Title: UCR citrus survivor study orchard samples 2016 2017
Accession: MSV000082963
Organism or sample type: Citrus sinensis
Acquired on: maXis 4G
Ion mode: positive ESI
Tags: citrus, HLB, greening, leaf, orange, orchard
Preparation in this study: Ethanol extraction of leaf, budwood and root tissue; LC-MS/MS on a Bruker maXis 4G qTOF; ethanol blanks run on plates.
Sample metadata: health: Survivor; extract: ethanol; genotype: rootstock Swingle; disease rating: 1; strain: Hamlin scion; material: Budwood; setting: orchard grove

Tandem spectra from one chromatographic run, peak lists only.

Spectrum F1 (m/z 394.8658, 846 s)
90.977 100
140.995 9
156.989 8
158.964 56
162.998 9
166.089 9
175.950 10
190.900 10
203.057 8
226.950 90
242.845 10
258.961 8
260.013 8
267.124 10
279.118 7
337.051 9
376.187 17
377.291 9
379.267 12
393.076 8
393.215 27
393.292 12

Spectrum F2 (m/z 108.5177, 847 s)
107.964 76
108.037 27
108.052 23
108.079 100

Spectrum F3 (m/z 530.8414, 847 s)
90.977 44
107.968 9
158.964 38
167.077 6
189.967 6
190.899 13
197.074 6
200.957 8
226.894 8
226.952 100
227.954 11
294.939 8
296.864 6
298.858 8
302.841 6
332.870 7
353.798 5
362.925 19
365.100 5
464.969 6
465.785 6
494.007 6

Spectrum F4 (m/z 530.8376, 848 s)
80.950 9
82.944 9
90.977 48
158.964 44
185.892 8
190.919 7
226.951 100
252.904 6
269.869 7
284.808 6
287.098 6
294.932 8
302.802 8
345.810 6
354.766 6
357.820 7
362.925 12
366.965 8
384.831 10
391.954 8
460.982 7
528.788 11

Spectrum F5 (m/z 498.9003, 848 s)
87.046 11
90.977 46
158.963 90
159.963 11
184.983 11
191.901 12
226.927 37
226.952 100
227.954 10
252.874 13
294.936 11
346.829 11
359.915 11
362.885 10
362.949 19
393.200 10
428.816 14
430.067 10
432.739 14
436.860 10
452.689 12
491.822 14

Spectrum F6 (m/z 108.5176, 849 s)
107.967 15
108.056 16
108.080 100

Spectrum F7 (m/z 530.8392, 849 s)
90.975 21
133.075 5
158.962 52
159.135 6
190.903 9
192.893 7
226.897 10
226.950 100
227.960 6
262.795 6
294.941 13
306.937 10
345.042 6
362.928 16
367.770 6
394.796 6
414.770 8
421.027 6
440.846 9
459.987 6
462.019 7
527.864 8

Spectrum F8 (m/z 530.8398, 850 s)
90.976 12
158.963 16
164.917 5
196.865 4
199.016 4
203.073 4
222.080 5
226.910 6
226.950 100
244.981 5
252.878 4
258.948 5
267.067 6
281.821 4
318.799 4
324.824 4
330.840 4
349.932 4
362.928 9
395.106 5
402.815 5
489.000 4

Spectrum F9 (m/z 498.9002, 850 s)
90.977 37
158.965 44
162.905 10
164.150 11
226.950 100
227.954 13
234.894 8
252.874 10
265.964 10
285.825 8
294.943 13
305.998 11
320.872 16
344.822 9
352.167 11
362.928 33
366.058 9
436.894 10
441.851 12
450.825 11
468.737 10
497.263 11

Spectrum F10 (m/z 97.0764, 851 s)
96.047 20
97.077 100
97.353 4

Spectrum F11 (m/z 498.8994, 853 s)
90.975 37
158.964 75
158.992 10
159.969 13
192.951 10
226.951 100
275.092 12
276.953 10
284.812 15
296.790 9
327.895 11
329.368 14
361.003 11
362.921 19
362.960 11
388.840 10
416.974 14
430.907 11
437.196 12
489.799 12
495.289 11
497.288 16

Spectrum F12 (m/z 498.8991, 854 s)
90.976 25
138.962 12
158.827 7
158.964 36
160.040 7
181.949 8
186.989 7
216.919 29
218.921 16
226.951 100
262.860 10
265.149 9
284.764 7
294.938 17
295.104 9
305.835 7
326.869 19
362.922 24
364.979 11
431.832 7
454.973 7
496.503 8

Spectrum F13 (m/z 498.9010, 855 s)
90.977 21
103.036 9
140.064 6
158.940 6
158.962 36
165.079 6
184.888 6
197.005 5
226.949 100
228.999 6
282.816 6
294.945 9
353.014 7
362.808 5
362.894 7
362.925 17
379.190 8
386.847 11
404.824 5
439.917 8
451.726 6
454.995 7

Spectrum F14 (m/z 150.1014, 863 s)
80.949 8
82.947 9
90.978 6
98.956 8
105.022 5
107.950 5
107.967 7
110.084 6
127.050 7
150.101 100

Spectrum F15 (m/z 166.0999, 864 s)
80.949 7
83.062 18
97.073 8
107.058 8
109.075 9
117.059 11
124.084 17
125.078 24
148.089 5
150.012 5
166.101 100

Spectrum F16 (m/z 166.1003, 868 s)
84.049 8
96.923 12
98.060 7
107.059 7
110.059 8
118.003 7
121.970 9
124.078 27
125.080 13
147.093 12
148.032 8
148.059 7
148.083 6
149.085 12
150.105 8
166.099 100

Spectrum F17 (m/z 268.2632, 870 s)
97.103 6
128.143 8
132.990 8
170.068 6
208.212 5
209.227 5
215.159 8
220.938 8
226.248 25
227.230 5
227.255 7
228.873 6
256.902 4
268.260 100

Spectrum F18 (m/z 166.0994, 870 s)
80.949 19
84.068 9
121.972 8
122.074 10
123.082 19
124.087 79
125.084 21
126.059 7
137.105 11
143.995 12
147.101 12
148.085 32
149.090 21
166.101 100

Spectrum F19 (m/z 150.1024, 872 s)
80.928 5
80.950 8
82.944 6
95.056 6
109.075 4
109.102 10
133.075 7
150.104 100

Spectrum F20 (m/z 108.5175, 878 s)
74.940 11
79.000 15
88.007 13
97.008 29
97.948 7
98.013 100
100.023 12
106.015 5
107.012 20

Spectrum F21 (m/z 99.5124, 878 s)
78.997 7
80.941 2
87.988 5
88.005 30
89.001 13
90.099 3
92.948 3
93.004 3
97.010 100
98.005 14

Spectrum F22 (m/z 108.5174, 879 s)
78.001 4
82.013 3
86.008 9
86.961 4
87.003 30
88.006 18
89.007 9
96.011 33
97.011 11
98.014 100
99.000 5
99.013 5
99.060 3
101.015 7
104.037 4
105.014 7
105.910 3
106.015 12

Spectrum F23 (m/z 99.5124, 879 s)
87.004 6
88.004 28
88.024 5
92.946 2
96.011 6
97.009 100
98.007 15

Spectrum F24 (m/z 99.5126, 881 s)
77.998 3
79.000 3
79.021 4
87.005 7
88.003 31
88.021 8
89.004 8
90.946 4
96.010 22
96.064 3
97.009 100
98.008 13

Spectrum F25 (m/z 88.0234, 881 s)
77.002 28
79.017 32
86.009 100

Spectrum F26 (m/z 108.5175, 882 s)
76.998 4
77.998 4
81.033 3
86.008 12
87.004 74
88.024 5
89.009 5
95.031 3
96.009 100
97.012 4
97.033 11
98.012 22
99.010 4
99.945 6
100.024 9
104.015 9
105.014 13
106.016 3
107.015 8

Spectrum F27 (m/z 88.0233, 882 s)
74.933 24
77.002 35
77.998 100
86.008 90
88.020 35

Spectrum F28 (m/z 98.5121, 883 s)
78.014 5
79.020 5
86.009 7
87.005 100
88.006 13
88.018 8
89.008 8
90.947 6
95.013 4
96.010 95
96.086 3
97.010 24

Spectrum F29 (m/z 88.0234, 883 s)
77.998 29
84.941 29
85.895 34
86.006 100

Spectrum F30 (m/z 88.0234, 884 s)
77.997 21
86.007 100
86.025 21

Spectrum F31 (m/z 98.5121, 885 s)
76.880 3
77.999 5
86.006 3
87.005 90
88.003 3
90.947 7
96.010 100
97.010 8

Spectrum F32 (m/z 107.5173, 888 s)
77.004 15
86.008 100
87.009 44
88.021 6
95.011 96
96.009 14
97.009 18
97.949 9
98.015 7
104.016 10

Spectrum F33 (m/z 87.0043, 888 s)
86.005 100
87.004 33

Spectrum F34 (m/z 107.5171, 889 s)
77.001 11
79.001 18
84.930 20
86.007 100
87.006 38
87.976 10
88.024 9
89.009 14
90.990 9
94.985 5
95.011 38
96.010 9
97.005 8
97.954 28
98.014 14
99.946 9
104.017 9
105.020 20

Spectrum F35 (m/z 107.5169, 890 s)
77.001 5
82.995 6
86.006 100
87.006 8
94.011 7
95.011 45
96.011 12
97.006 6
97.938 6
97.952 4
99.013 6
104.016 9

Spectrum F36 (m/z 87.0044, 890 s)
86.006 100
86.505 18
87.006 11

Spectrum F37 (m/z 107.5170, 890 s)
86.007 100
87.006 32
88.950 11
90.948 11
95.011 71
96.008 45
97.010 20
98.949 7
104.036 11
104.999 13

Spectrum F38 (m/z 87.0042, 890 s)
84.695 45
87.001 100

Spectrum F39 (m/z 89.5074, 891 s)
77.999 4
86.006 6
87.005 100

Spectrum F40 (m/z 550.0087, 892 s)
113.963 6
115.960 22
131.970 4
133.970 17
151.981 8
175.989 4
247.932 4
257.946 3
272.867 3
453.942 4
493.259 3
525.988 11
526.512 3
526.881 3
526.993 100
527.490 36
527.989 4
538.012 4
538.514 9
538.999 7
539.496 4
545.962 5

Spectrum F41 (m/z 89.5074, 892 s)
77.999 5
86.007 8
87.004 100

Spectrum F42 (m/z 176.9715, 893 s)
84.959 27
106.991 25
114.974 22
116.975 10
125.001 11
130.968 11
133.994 16
140.973 10
141.959 23
149.983 12
150.974 12
154.973 28
158.000 10
158.959 26
159.972 30
162.982 39
163.073 15
163.995 16
165.918 10
166.918 10
170.973 11
176.975 100

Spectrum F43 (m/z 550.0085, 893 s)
95.008 4
113.964 7
115.958 19
133.969 21
151.980 6
184.953 3
247.932 5
320.914 5
342.919 3
440.465 3
471.496 5
520.219 3
525.990 7
526.504 7
526.994 100
527.495 26
527.997 11
536.990 4
537.989 4
538.500 16
538.999 5
548.507 3

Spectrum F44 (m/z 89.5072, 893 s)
77.999 2
86.007 7
87.004 100

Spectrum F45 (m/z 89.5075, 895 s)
78.000 6
82.996 3
86.006 6
87.004 100
88.007 2

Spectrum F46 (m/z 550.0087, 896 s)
95.009 6
113.963 3
115.959 12
133.971 27
151.977 4
184.949 3
247.932 4
248.916 3
321.927 5
433.942 3
470.984 3
525.994 5
526.492 3
526.992 100
527.494 17
527.973 2
537.997 2
538.498 10
539.002 9
539.509 4
540.504 4
545.946 3

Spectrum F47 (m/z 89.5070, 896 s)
78.000 6
86.005 5
87.004 100

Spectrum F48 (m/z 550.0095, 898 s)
100.944 8
115.961 15
131.972 8
133.967 19
339.710 11
445.725 11
449.891 9
456.286 12
483.773 10
486.213 11
503.075 9
526.000 13
526.992 100
527.486 20
527.770 8
537.003 11
537.515 19
538.501 52
538.981 13
539.016 31
540.507 14
548.508 8

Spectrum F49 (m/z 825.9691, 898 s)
262.888 3
263.902 11
266.928 2
281.910 3
299.927 4
337.878 7
357.907 7
449.914 3
467.922 4
469.906 9
561.925 4
579.901 2
581.935 14
582.931 3
583.875 3
583.936 4
636.773 3
675.975 2
693.938 12
743.821 2
823.023 5
825.963 100

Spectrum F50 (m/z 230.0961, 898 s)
90.950 11
105.935 8
113.968 6
118.946 15
135.911 6
135.945 9
136.952 6
146.960 16
147.053 6
147.120 5
153.957 9
160.046 5
163.939 16
175.043 9
180.923 6
181.951 41
186.957 100
187.044 5
187.969 5
204.967 84
213.056 8
214.061 5

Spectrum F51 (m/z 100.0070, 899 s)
78.000 4
82.992 2
87.004 100
88.004 11
90.949 16
95.013 2
96.010 55
97.009 8

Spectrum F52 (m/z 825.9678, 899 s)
175.987 4
245.894 8
263.905 14
265.904 5
319.932 4
337.894 4
339.896 6
355.909 7
357.913 4
431.945 4
449.917 5
465.975 3
469.920 14
470.918 3
579.929 8
581.937 12
583.926 8
677.959 4
693.945 15
711.962 7
764.583 4
825.967 100

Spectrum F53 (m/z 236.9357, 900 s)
116.975 10
126.969 9
132.082 10
168.922 19
169.927 10
178.920 13
179.922 11
185.916 15
186.932 41
187.929 10
195.879 9
195.919 9
201.928 11
202.931 10
203.940 16
204.942 29
211.927 24
213.924 100
214.919 16
219.936 11
231.933 62
234.952 10

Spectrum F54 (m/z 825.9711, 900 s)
203.915 3
243.900 2
247.933 3
256.966 2
261.906 3
263.901 13
265.908 4
266.880 2
337.902 9
358.891 3
447.952 2
469.918 9
471.912 3
509.325 3
581.934 13
583.932 6
677.982 3
693.946 8
695.960 2
792.167 2
822.004 4
825.968 100

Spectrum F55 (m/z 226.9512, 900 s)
90.947 15
97.967 12
105.935 10
113.963 17
114.974 22
128.952 27
129.949 11
135.934 13
142.965 27
145.931 21
146.961 13
158.985 12
159.967 11
163.941 49
179.958 11
179.981 15
181.952 100
184.967 48
185.061 11
186.956 59
202.973 20
204.965 37

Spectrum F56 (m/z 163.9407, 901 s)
84.961 100
89.941 8
90.952 8
97.969 9
99.948 7
102.943 10
117.959 7
118.961 9
119.975 7
125.985 8
126.052 10
127.979 8
131.948 11
131.976 15
134.024 8
135.946 10
135.996 10
136.953 10
140.949 7
141.962 12
142.966 11
162.003 17
